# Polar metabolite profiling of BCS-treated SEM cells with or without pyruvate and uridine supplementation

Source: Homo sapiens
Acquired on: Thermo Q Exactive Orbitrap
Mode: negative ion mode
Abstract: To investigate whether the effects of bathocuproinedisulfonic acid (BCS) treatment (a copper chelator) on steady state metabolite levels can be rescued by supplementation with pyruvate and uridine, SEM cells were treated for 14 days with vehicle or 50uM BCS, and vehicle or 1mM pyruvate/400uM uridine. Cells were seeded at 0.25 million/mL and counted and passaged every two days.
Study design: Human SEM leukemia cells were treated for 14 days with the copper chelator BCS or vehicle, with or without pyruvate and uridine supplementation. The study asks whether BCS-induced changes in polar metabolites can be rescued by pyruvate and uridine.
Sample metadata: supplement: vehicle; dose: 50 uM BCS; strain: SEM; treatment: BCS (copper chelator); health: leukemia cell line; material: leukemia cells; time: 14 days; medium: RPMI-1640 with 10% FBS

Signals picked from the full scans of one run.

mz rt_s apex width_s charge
85.029 611 1.8e6 12 1
91.022 613 1.9e6 9 -
606.074 614 3.4e6 11 1
245.971 617 1.5e6 12 1
425.038 619 1.5e6 18 -
75.009 620 2.1e6 11 -
394.965 622 4.5e6 5 1
91.022 622 1.7e6 6 -
145.014 623 2.6e6 15 1
163.025 625 4.3e6 12 1
207.014 625 3.6e6 12 1
75.009 625 3.4e6 6 1
105.019 625 1.4e6 48 -
91.022 629 1.8e6 8 -
91.022 635 1.7e6 6 -
91.022 640 1.8e6 11 -
105.019 641 1.9e6 5 1
179.056 643 2.1e7 12 1
321.063 644 2.0e6 6 1
96.969 645 3.0e6 20 -
173.009 645 2.1e6 24 1
133.014 646 2.7e7 12 -
115.003 646 3.0e6 14 1
91.022 651 1.9e6 11 -
168.991 651 1.5e6 9 -
135.030 661 7.6e7 18 1
423.022 661 5.0e7 14 1
207.014 661 1.8e7 15 1
422.026 661 1.2e7 15 -
91.022 661 2.0e6 11 -
565.049 667 2.1e6 11 1
505.988 669 1.4e7 14 1
527.957 669 3.5e6 12 1
263.475 669 1.9e6 14 -
91.022 670 1.8e6 11 -
132.030 676 2.1e7 11 1
175.036 678 1.9e7 11 1
94.980 689 2.8e6 40 -
88.988 704 4.1e6 5 -
165.040 706 7.2e6 14 1
209.030 707 3.6e6 14 1
88.988 709 1.3e7 12 1
138.020 719 1.8e6 207 -
394.965 721 8.0e6 3 1
91.022 721 1.9e6 41 1
96.960 722 2.8e6 6 -
94.980 726 2.6e6 11 -
394.965 727 1.5e7 3 1
154.014 727 5.2e6 12 1
482.961 727 2.1e6 13 1
124.016 727 1.4e6 8 1
216.015 729 1.7e6 12 1
191.020 735 7.3e6 12 1
106.996 738 6.4e6 8 -
213.981 738 5.4e6 17 1
152.989 741 5.7e6 17 1
110.991 741 1.5e6 15 -
153.997 742 9.2e7 18 1
123.999 742 1.2e7 11 1
197.977 742 3.2e6 17 -
122.991 742 2.4e6 15 -
418.962 742 1.4e6 12 1
197.986 744 5.0e8 17 1
106.996 744 7.7e6 11 1
108.004 744 2.8e6 17 -
151.994 744 2.7e6 15 1
197.994 745 2.4e6 14 -
304.078 753 5.5e6 10 1
129.019 753 2.7e6 17 -
173.009 753 2.3e6 12 1
169.992 753 2.0e6 28 -
286.068 753 1.4e6 9 1
216.015 773 2.7e6 20 1
91.022 781 2.1e6 45 -
189.004 789 1.4e6 12 1
94.980 809 2.3e6 48 -
320.062 824 4.3e6 9 1
302.052 824 2.1e6 8 1
173.104 851 2.7e6 18 1
91.022 852 1.5e6 8 -
94.980 857 2.4e6 25 -
91.022 868 1.7e6 11 -
94.980 874 2.3e6 25 -
91.022 882 1.7e6 23 -
94.980 897 2.2e6 14 -
94.980 913 2.2e6 39 -
410.960 919 1.0e7 19 1
91.022 925 1.8e6 19 -
94.980 953 2.1e6 12 -
91.022 959 1.5e6 12 -
94.980 970 2.2e6 41 -
94.980 1001 2.1e6 19 -
91.022 1011 1.5e6 27 -
94.980 1065 2.1e6 51 -
91.022 1067 1.7e6 39 1
270.942 1076 3.7e6 25 1
204.970 1076 3.7e6 29 -
310.935 1076 3.2e6 23 1
376.907 1076 2.5e6 25 -
228.932 1079 7.6e7 28 -
